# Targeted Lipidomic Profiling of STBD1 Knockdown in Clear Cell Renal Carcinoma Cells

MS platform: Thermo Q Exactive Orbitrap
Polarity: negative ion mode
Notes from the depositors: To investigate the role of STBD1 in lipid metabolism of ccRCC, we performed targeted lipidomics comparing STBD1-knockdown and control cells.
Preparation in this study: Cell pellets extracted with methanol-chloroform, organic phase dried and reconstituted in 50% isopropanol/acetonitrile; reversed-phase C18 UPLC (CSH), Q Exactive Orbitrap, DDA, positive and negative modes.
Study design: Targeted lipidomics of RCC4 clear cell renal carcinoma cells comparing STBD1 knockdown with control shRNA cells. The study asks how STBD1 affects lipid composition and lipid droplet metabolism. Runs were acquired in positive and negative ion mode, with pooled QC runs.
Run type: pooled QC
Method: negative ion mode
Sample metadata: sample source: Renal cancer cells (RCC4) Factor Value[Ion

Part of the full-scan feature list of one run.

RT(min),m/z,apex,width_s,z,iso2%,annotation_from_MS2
9.18,838.597,7.1e5,13,1,14,C46H84NO7P [M+HCOO]-
9.18,999.540,2.5e5,8,1,-,
9.21,863.566,1.2e7,10,1,16,
9.21,672.498,9.3e5,10,1,-,
9.21,702.508,3.6e5,10,1,12,
9.23,722.513,1.8e7,8,1,11,C41H73NO7P-
9.23,790.501,1.4e6,10,1,13,C42H74NNaO9P-
9.23,858.488,4.9e5,10,1,15,
9.23,926.475,2.0e5,10,1,-,
9.26,766.539,1.1e6,10,1,13,
9.26,878.592,7.5e5,10,1,-,
9.26,293.176,6.8e5,186,1,-,C17H25O4-
9.26,901.581,6.4e5,6,1,-,PI 39:3; C48H87O13P [M-H]-
9.26,752.522,2.5e5,6,-,-,PE 37:4; C42H76NO8P [M-H]-
9.26,473.283,2.4e5,11,1,-,
9.29,748.529,1.1e7,8,1,-,C43H75NO7P-
9.29,816.517,1.2e6,10,1,13,C44H76NNaO9P-
9.29,728.524,1.0e6,8,1,10,PE 35:2; C40H76NO8P [M-H]-
9.29,884.504,4.1e5,8,1,12,
9.29,934.647,3.8e5,6,1,19,C49H92NO15-
9.29,760.528,2.3e5,6,-,-,C44H76NO7P [M-H]-
9.31,775.597,9.0e5,10,1,13,SM 36:1;O2; C41H83N2O6P [M+HCOO]-
9.31,577.554,3.7e5,6,-,-,
9.34,774.544,9.3e5,10,-,-,
9.34,880.607,8.7e5,10,1,16,PC 40:5; C48H86NO8P [M+HCOO]-
9.34,788.581,7.8e5,11,1,12,
9.37,778.561,8.2e6,8,1,12,
9.37,889.581,1.9e6,10,1,17,PI 38:2; C47H87O13P [M-H]-
9.37,846.548,9.6e5,6,1,12,
9.37,914.535,3.0e5,6,-,-,
9.37,957.569,2.2e5,8,1,-,C48H87NaO15P-
9.42,724.529,2.1e6,8,1,12,C41H75NO7P-
9.42,906.623,6.7e5,8,1,15,PC 42:6; C50H88NO8P [M+HCOO]-
9.42,940.551,4.1e5,23,1,15,
9.45,788.545,9.6e6,10,1,49,
9.45,872.564,2.2e6,15,1,16,
9.45,750.543,2.2e6,8,1,10,C43H78NO7P [M-H]-
9.45,698.513,1.4e6,10,1,-,C39H74NO7P [M-H]-
9.45,760.529,3.6e5,8,1,-,C44H76NO7P [M-H]-
9.45,1632.140,2.7e5,10,1,41,
9.48,804.576,5.3e7,10,1,14,
9.48,1564.153,1.2e6,10,1,53,
9.48,744.555,8.1e5,10,1,14,
9.48,794.548,4.8e5,15,1,51,
9.48,803.575,2.7e5,8,-,-,
9.48,1548.122,2.5e5,10,1,86,
9.50,814.560,3.2e5,27,-,-,C44H81NO10P-
9.53,775.549,1.4e6,11,1,21,PG 36:1; C42H81O10P [M-H]-
9.56,582.511,3.0e7,6,1,8,C35H68NO5-
9.56,572.482,2.7e6,6,1,26,
9.56,854.592,1.3e6,10,1,-,PC 38:4; C46H84NO8P [M+HCOO]-
9.56,536.505,8.3e5,6,1,-,
9.56,1590.168,6.1e5,10,1,49,
9.56,599.501,4.7e5,6,1,-,
9.56,650.498,3.7e5,6,1,-,
9.56,681.427,2.6e5,6,-,-,
9.56,621.521,2.2e5,6,1,-,
9.58,830.592,2.6e7,11,1,14,PC 36:2; C44H84NO8P [M+HCOO]-
9.58,880.608,6.6e5,11,1,17,PC 40:5; C48H86NO8P [M+HCOO]-
9.58,838.621,3.8e5,8,1,-,
9.58,1616.183,3.3e5,7,1,48,
9.58,820.563,3.2e5,14,1,46,
9.58,770.570,3.1e5,10,1,-,
9.61,748.529,6.3e6,8,1,-,C43H75NO7P-
9.61,898.579,1.5e6,16,1,15,
9.61,889.583,1.1e6,6,1,-,PI 38:2; C47H87O13P [M-H]-
9.61,774.545,6.0e5,8,-,-,
9.61,814.597,3.8e5,13,1,-,
9.61,802.561,3.3e5,13,1,-,PC 34:2; C42H80NO8P [M+HCOO]-
9.61,816.517,3.1e5,10,1,-,
9.66,690.508,5.6e5,8,1,-,PE 32:0; C37H74NO8P [M-H]-
9.66,966.566,3.7e5,15,1,18,
9.66,617.583,3.7e5,7,1,-,
9.66,877.582,2.3e5,10,-,-,PI 37:1; C46H87O13P [M-H]-
9.66,776.582,2.1e5,11,1,-,
9.72,772.595,2.6e6,8,1,12,C43H82NO10-
9.72,608.526,7.3e5,6,1,-,
9.72,762.568,5.5e5,6,1,34,
9.72,818.568,4.4e5,8,1,-,PE 42:6; C47H82NO8P [M-H]-
9.72,598.498,2.6e5,10,-,-,
9.72,840.580,2.4e5,8,1,-,
9.75,724.529,1.8e6,10,1,13,
9.75,792.580,2.6e5,6,1,-,PC 33:0; C41H82NO8P [M+HCOO]-
9.77,716.524,1.3e7,10,1,10,
9.77,784.511,1.2e6,8,1,11,
9.77,915.598,4.8e5,8,1,-,PI 40:3; C49H89O13P [M-H]-
9.77,777.613,3.4e5,10,1,-,SM 36:0;O2; C41H85N2O6P [M+HCOO]-
9.77,852.498,3.4e5,8,1,-,
9.80,1464.894,1.4e6,6,1,40,
9.80,736.529,6.1e5,8,1,17,
9.80,686.513,3.6e5,10,1,-,C38H74NO7P [M-H]-
9.83,766.539,1.3e7,8,1,12,
9.83,834.527,9.6e5,8,1,15,
9.83,762.542,3.3e5,6,-,-,
9.83,902.514,2.3e5,8,1,15,
9.85,742.540,2.8e7,8,1,12,
9.85,792.554,2.7e6,8,1,15,
9.85,1438.880,4.0e5,6,1,48,
9.85,1486.085,3.2e5,8,1,53,
9.85,1510.083,3.1e5,8,1,51,
9.88,810.527,2.4e6,10,1,13,
9.88,800.498,2.2e5,13,1,34,
9.91,1261.815,1.4e6,7,1,28,
9.91,878.514,6.2e5,15,1,17,
9.91,903.597,2.8e5,7,1,-,PI 39:2; C48H89O13P [M-H]-
9.93,1235.799,5.4e5,8,1,32,
9.93,946.502,2.5e5,13,1,18,
9.96,584.526,1.1e7,8,1,8,
9.96,574.498,4.1e6,8,1,30,
9.96,601.517,1.2e6,8,1,9,
9.96,698.504,7.1e5,8,1,-,
9.96,652.514,4.6e5,8,1,-,
9.96,864.612,3.0e5,13,1,-,
9.96,623.537,2.3e5,8,-,-,
9.96,620.445,2.2e5,7,1,-,
9.96,618.447,2.1e5,8,-,-,
9.99,762.567,7.9e5,11,1,-,C41H81NO9P-
9.99,538.520,2.9e5,8,1,-,
9.99,1464.895,2.7e5,8,1,-,
9.99,829.764,2.2e5,8,1,20,
10.01,792.580,2.1e5,8,-,-,PC 33:0; C41H82NO8P [M+HCOO]-
10.04,774.545,9.0e6,8,1,-,C45H78NO7P [M-H]-
10.04,788.582,1.4e6,11,1,-,
10.04,842.532,1.1e6,8,1,-,
10.04,856.607,1.1e6,11,1,18,PC 38:3; C46H86NO8P [M+HCOO]-
10.04,910.520,4.0e5,8,1,-,
10.04,890.714,2.6e5,11,1,19,
10.07,818.593,2.1e6,13,1,15,
10.07,776.736,5.1e5,11,1,15,
10.07,766.708,4.4e5,10,1,35,
10.07,886.580,2.9e5,13,1,27,
10.07,793.727,2.1e5,11,1,15,
10.07,882.623,2.1e5,16,1,-,PC 40:4; C48H88NO8P [M+HCOO]-
10.10,724.529,6.8e5,10,1,-,
10.12,774.609,9.8e5,6,1,13,C43H84NO10-
10.12,844.608,9.6e5,11,1,15,PC 37:2; C45H86NO8P [M+HCOO]-
10.12,866.628,2.1e5,28,1,-,
10.15,764.582,2.9e6,13,1,13,
10.15,596.526,1.0e6,7,1,7,C36H70NO5-
10.15,586.498,4.3e5,7,1,-,
10.15,832.568,3.9e5,13,1,22,
10.15,1466.909,3.7e5,7,1,37,
10.15,814.597,2.9e5,21,1,-,C44H84NO7P [M+HCOO]-
10.15,865.581,2.8e5,8,1,17,PI 36:0; C45H87O13P [M-H]-
10.18,891.597,1.1e6,8,1,15,
10.20,584.526,5.5e5,6,1,-,
10.23,1263.830,2.9e5,8,1,23,
10.26,858.584,7.9e5,13,1,13,
10.26,802.577,3.3e5,8,1,-,C47H82NO7P [M-H]-
10.26,926.572,3.2e5,13,1,17,
10.28,790.597,5.7e6,15,1,12,
10.28,674.513,6.4e5,8,1,-,
10.31,768.555,2.4e6,8,1,13,C43H80NO8P [M-H]-
10.31,816.613,1.2e6,21,1,8,C44H86NO7P [M+HCOO]-
10.31,840.613,4.6e5,15,1,-,C46H86NO7P [M+HCOO]-
10.31,836.543,3.5e5,6,1,-,
10.34,730.540,1.8e6,8,1,10,C40H77NO8P-
10.34,836.504,5.5e5,12,1,-,
10.34,798.529,2.2e5,8,1,-,
10.36,700.529,1.6e7,10,1,-,C39H75NO7P-
10.36,768.517,1.6e6,10,1,-,C40H76NNaO9P-
10.36,1452.079,2.2e5,8,1,38,
10.36,904.490,2.0e5,12,1,-,
10.39,750.544,1.3e7,8,1,13,C43H77NO7P-
10.39,818.533,1.2e6,10,1,-,C44H78NNaO9P-
10.39,756.555,7.2e5,10,1,16,
10.39,1121.887,5.2e5,8,1,38,
10.39,886.519,3.5e5,11,1,-,
10.39,779.577,2.9e5,8,-,-,
10.39,473.283,2.1e5,20,1,-,
10.42,776.560,4.6e6,10,1,-,C45H79NO7P-
10.42,726.545,3.7e6,11,1,-,C41H77NO7P-
10.42,844.548,5.0e5,8,1,-,C46H80NNaO9P-
10.45,794.532,4.2e5,12,1,-,C42H78NNaO9P-
10.45,917.613,3.8e5,8,1,17,PI 40:2; C49H91O13P [M-H]-
10.45,676.529,2.9e5,10,1,-,
10.50,908.639,2.7e5,11,1,23,PC 42:5; C50H90NO8P [M+HCOO]-
10.53,702.544,2.8e6,10,1,10,C39H77NO7P-
10.53,770.532,4.1e5,10,1,11,
10.53,803.629,2.1e5,8,1,14,SM 38:1;O2; C43H87N2O6P [M+HCOO]-
10.56,806.592,3.3e6,11,1,14,
10.56,874.579,4.8e5,10,1,13,
10.56,842.591,3.5e5,20,1,-,PS 40:2; C46H86NO10P [M-H]-
10.56,1014.710,2.0e5,7,1,14,
10.58,752.560,2.7e6,8,1,13,
10.58,728.559,7.6e5,13,1,-,
10.58,816.576,5.9e5,16,1,-,PS 38:1; C44H84NO10P [M-H]-
10.58,820.548,3.2e5,8,1,-,
10.58,598.542,2.6e5,7,1,-,
10.61,778.575,1.2e6,8,1,16,C45H82NO7P [M-H]-
10.64,832.608,1.9e7,11,1,14,
10.64,794.571,5.4e5,10,1,-,PE 40:4; C45H82NO8P [M-H]-
10.64,855.660,3.9e5,13,1,17,SM 42:3;O2; C47H91N2O6P [M+HCOO]-
10.66,858.623,3.2e6,13,1,15,PC 38:2; C46H88NO8P [M+HCOO]-
10.66,900.595,2.1e6,15,1,16,
10.66,768.555,8.0e5,8,1,-,PE 38:3; C43H80NO8P [M-H]-
10.66,822.580,4.5e5,15,1,34,
10.66,926.611,3.7e5,15,1,18,
10.66,772.586,2.9e5,10,1,-,C43H83NO8P-
10.69,968.582,6.3e5,16,1,21,
10.69,890.566,2.2e5,16,1,44,
10.72,1036.569,2.5e5,18,1,23,
10.75,610.542,4.0e6,8,1,9,C37H72NO5-
10.75,820.587,5.4e5,8,1,-,PE 42:5; C47H84NO8P [M-H]-
10.75,802.575,3.0e5,8,1,-,
10.77,600.513,1.5e6,7,1,30,
10.77,627.532,4.1e5,7,1,-,
10.80,718.540,1.1e6,8,1,9,
10.86,826.642,6.7e5,6,1,14,C47H88NO10-
10.86,817.616,4.5e5,8,1,-,
10.88,1466.910,2.1e6,6,1,39,
10.88,752.560,1.7e6,11,1,14,C43H80NO7P [M-H]-
10.88,800.626,1.5e6,8,1,14,C45H86NO10-
10.88,790.598,1.0e6,8,1,33,
10.88,1534.897,2.2e5,8,1,49,
10.91,744.555,3.2e7,8,1,12,
10.91,812.543,3.4e6,10,1,13,
10.91,1490.117,5.2e5,8,1,41,
10.91,802.515,3.7e5,13,1,43,
10.93,770.571,2.8e6,10,1,14,
10.93,880.530,1.0e6,11,1,12,
10.93,714.545,8.5e5,10,1,-,C40H78NO7P [M-H]-
10.93,1512.098,3.4e5,8,1,40,
10.93,838.558,3.3e5,15,1,18,C44H82NNaO10P-
10.93,636.557,2.3e5,8,1,-,
10.93,874.514,2.2e5,10,1,-,
10.93,829.533,2.0e5,10,1,-,
10.96,1263.831,2.1e6,8,1,30,
10.96,948.517,3.9e5,13,1,15,
10.99,852.658,1.0e6,8,1,17,C49H90NO10-
10.99,842.628,6.5e5,8,1,36,
10.99,1331.818,3.3e5,7,1,32,
11.02,826.642,3.9e5,8,1,-,C47H88NO10-
11.10,676.557,4.6e5,6,1,-,
11.18,612.558,1.4e6,7,1,9,
11.18,602.529,9.1e5,7,1,31,
11.18,629.548,4.0e5,7,1,-,
11.18,726.536,2.6e5,7,1,-,
11.21,1178.778,2.5e6,7,1,25,C61H112NO20-
11.21,1246.766,6.0e5,7,1,29,
11.21,1168.750,4.6e5,7,1,54,
11.21,778.576,3.9e5,20,1,-,C45H81NO7P-
11.21,1468.926,3.1e5,7,1,35,
11.21,846.625,2.3e5,15,1,14,PC 37:1; C45H88NO8P [M+HCOO]-
11.21,1314.753,2.0e5,7,1,27,
11.23,752.560,6.1e5,10,1,-,C43H80NO7P [M-H]-
11.23,816.613,3.9e5,17,1,-,C44H86NO7P [M+HCOO]-
11.26,802.642,7.3e5,8,1,-,C45H88NO10-
11.26,1152.763,6.2e5,7,1,27,
11.26,828.658,4.8e5,7,1,17,
11.29,1265.847,2.9e5,7,1,31,
11.32,804.592,1.3e6,8,1,-,C47H83NO7P-
11.32,872.579,2.6e5,8,1,-,
11.37,792.613,1.2e6,20,1,-,
11.37,860.600,2.4e5,13,1,13,
11.40,840.658,7.0e5,7,1,15,C48H90NO10-
11.40,872.683,3.4e5,8,1,19,
11.40,830.630,3.0e5,7,1,-,
11.43,702.545,7.4e5,8,1,-,
11.46,818.629,1.6e6,17,1,14,
11.46,886.616,2.9e5,17,1,14,
11.46,758.571,2.9e5,11,1,13,C42H82NO8P [M-H]-
11.48,1016.725,4.1e6,8,1,22,C55H102NO15-
11.48,1084.712,1.0e6,8,1,23,
11.48,1006.697,7.8e5,8,1,46,
11.48,754.576,4.0e5,21,1,-,C43H82NO7P [M-H]-
11.48,970.720,4.0e5,8,1,30,
11.48,1152.700,2.6e5,8,1,26,
11.51,728.560,9.1e6,10,1,-,C41H79NO7P-
11.51,796.548,1.5e6,10,1,-,
11.51,864.535,5.8e5,12,1,-,
11.51,806.608,3.8e5,10,1,-,
11.51,932.522,3.0e5,12,1,-,
11.54,990.710,1.7e6,8,1,18,C53H100NO15-
11.54,980.681,3.2e5,6,1,-,
11.56,1058.697,3.9e5,8,1,22,
11.59,704.560,7.3e5,8,1,12,C39H79NO7P-
11.59,657.513,5.6e5,8,1,9,
11.59,1180.794,5.2e5,8,1,27,
11.62,857.676,2.9e6,10,1,15,SM 42:2;O2; C47H93N2O6P [M+HCOO]-
11.62,925.663,5.5e5,10,1,18,
11.62,870.623,2.7e5,14,1,22,PS 42:2; C48H90NO10P [M-H]-
11.65,993.650,2.4e5,11,1,21,
11.65,1154.778,2.2e5,7,1,-,C59H112NO20-
11.67,730.576,2.2e6,11,1,11,C41H81NO7P-
11.67,844.608,6.8e5,13,1,15,PS 40:1; C46H88NO10P [M-H]-
11.67,683.528,3.2e5,8,1,11,
11.70,831.661,7.8e5,11,1,14,
11.70,798.563,3.9e5,11,1,11,
11.70,834.623,2.9e5,13,1,14,PC 36:0; C44H88NO8P [M+HCOO]-
11.78,860.639,6.4e5,16,1,14,PC 38:1; C46H90NO8P [M+HCOO]-
11.78,886.655,3.4e5,18,1,16,PC 40:2; C48H92NO8P [M+HCOO]-
11.78,842.673,2.3e5,7,1,-,C48H92NO10-
11.86,1018.741,8.0e5,8,1,24,C55H104NO15-
11.86,716.597,3.0e5,8,1,36,
11.86,1086.729,2.4e5,8,1,-,
11.89,664.589,9.3e5,6,1,11,C41H78NO5-
11.89,654.560,4.5e5,6,-,-,
11.89,726.626,4.3e5,8,1,12,C43H84NO7-
11.92,854.673,2.0e7,8,1,17,C49H92NO10-
11.92,844.644,5.8e6,8,1,40,
11.92,922.660,3.4e6,8,1,18,
11.92,871.663,1.8e6,8,1,17,
11.92,638.573,1.6e6,7,1,10,
11.92,968.650,1.3e6,8,1,26,
11.92,990.648,7.5e5,8,1,14,
11.92,628.544,7.0e5,8,1,32,
11.92,808.667,6.0e5,8,1,21,
11.92,992.725,5.6e5,7,1,21,
11.92,655.563,5.0e5,7,1,13,
11.92,912.632,3.7e5,8,1,47,
11.92,888.593,3.7e5,7,1,96,
11.92,752.550,2.8e5,8,1,-,
11.92,893.683,2.6e5,8,1,-,
12.00,828.658,9.9e6,8,1,15,
12.00,818.629,3.4e6,7,1,37,
12.00,896.645,1.6e6,8,1,21,
12.00,772.587,1.2e6,13,1,15,PE 38:1; C43H84NO8P [M-H]-
12.00,798.602,9.4e5,15,1,13,
12.00,942.634,6.4e5,8,1,26,
12.00,782.651,3.8e5,7,1,-,
12.00,964.632,3.5e5,8,1,-,
12.00,886.615,2.4e5,8,1,-,
12.00,866.589,2.1e5,15,1,-,
12.00,840.574,2.0e5,13,1,20,
12.03,690.605,2.6e6,6,1,13,C43H80NO5-
12.03,680.576,1.6e6,8,1,34,
12.03,707.595,6.8e5,6,1,11,
12.03,804.582,5.4e5,6,1,20,
12.05,859.691,9.8e5,11,1,17,SM 42:1;O2; C47H95N2O6P [M+HCOO]-
12.05,927.679,2.2e5,11,1,17,
12.08,664.589,8.5e5,7,1,12,C41H78NO5-
12.08,654.560,6.5e5,7,-,-,
12.08,1004.726,2.8e5,7,1,-,
12.08,656.558,2.1e5,7,1,-,
12.11,833.677,2.6e5,11,1,14,SM 40:0;O2; C45H93N2O6P [M+HCOO]-
12.30,846.659,2.5e6,8,1,46,
12.30,666.605,3.4e5,7,1,12,
12.30,657.579,2.9e5,8,1,-,
12.30,810.683,2.2e5,7,1,-,
12.30,656.576,2.1e5,8,-,-,
12.30,890.609,2.0e5,7,1,100,
12.33,856.689,6.3e6,8,1,17,C49H94NO10-
12.33,1180.794,2.6e6,7,1,25,C61H114NO20-
12.33,924.676,1.3e6,8,1,19,
12.33,873.679,8.6e5,7,1,17,
12.33,1248.781,6.8e5,8,1,30,
12.33,970.666,5.6e5,7,1,26,
12.33,640.589,5.3e5,7,1,-,C39H78NO5-
12.33,1170.765,4.2e5,7,1,50,
12.33,630.560,3.0e5,8,1,34,
12.33,1316.768,2.6e5,7,1,27,
12.33,992.663,2.4e5,8,1,14,
12.35,830.673,4.0e6,8,1,16,C47H92NO10-
12.35,820.645,1.7e6,8,1,38,
12.35,898.661,8.4e5,8,1,18,
12.35,944.650,3.5e5,7,1,25,
12.38,710.632,3.6e5,7,1,11,C43H84NO6-
12.38,700.602,3.3e5,8,1,36,
12.38,692.621,2.0e5,15,1,24,C43H82NO5-
12.41,740.642,2.7e5,8,1,13,C44H86NO7-
12.41,730.613,2.6e5,8,1,39,
12.44,678.605,8.5e5,6,1,10,C42H80NO5-
12.44,668.576,7.4e5,6,1,33,
12.44,695.595,2.7e5,8,1,-,
12.44,858.660,2.5e5,6,-,-,
12.46,868.689,5.2e5,8,1,15,
12.52,842.673,1.6e6,8,1,16,C48H92NO10-
12.52,910.661,3.2e5,8,1,16,
12.52,1044.757,2.2e5,8,1,24,
12.54,832.645,7.9e5,8,1,39,
12.54,756.592,7.0e5,13,1,-,
12.54,874.700,4.0e5,8,1,17,
12.60,1018.742,5.5e6,7,1,22,C55H104NO15-
12.60,1086.728,1.7e6,7,1,22,
12.60,1008.712,1.0e6,7,1,50,
12.60,1154.716,5.1e5,7,1,23,
12.60,972.736,4.3e5,7,1,27,
12.60,1076.700,2.4e5,8,1,46,
12.60,1035.732,2.1e5,7,1,21,
12.60,1222.703,2.1e5,7,1,-,
12.63,678.605,2.0e5,7,-,-,
12.68,1182.810,3.7e5,6,1,28,C61H116NO20-
12.71,872.640,5.0e5,15,1,-,PS 42:1; C48H92NO10P [M-H]-
12.71,685.544,4.7e5,10,1,10,
12.71,758.607,3.3e5,13,1,-,
12.79,711.560,2.2e5,8,1,-,
12.82,859.692,1.6e6,13,1,15,SM 42:1;O2; C47H95N2O6P [M+HCOO]-
12.82,927.679,3.6e5,13,1,-,
12.82,680.620,2.5e5,7,1,-,C42H82NO5-
12.82,914.686,2.4e5,16,1,15,PC 42:2; C50H96NO8P [M+HCOO]-
12.90,844.689,4.2e5,7,1,-,C48H94NO10-
12.95,692.620,2.3e7,6,1,12,C43H82NO5-
12.95,682.591,1.0e7,6,1,34,
12.95,709.610,3.2e6,8,1,11,
12.95,806.598,2.1e6,8,1,20,
12.95,882.704,1.4e6,6,1,21,C51H96NO10-
12.95,1020.757,1.0e6,6,1,22,C55H106NO15-
12.95,760.608,7.9e5,8,1,12,
12.95,726.541,7.7e5,6,1,105,
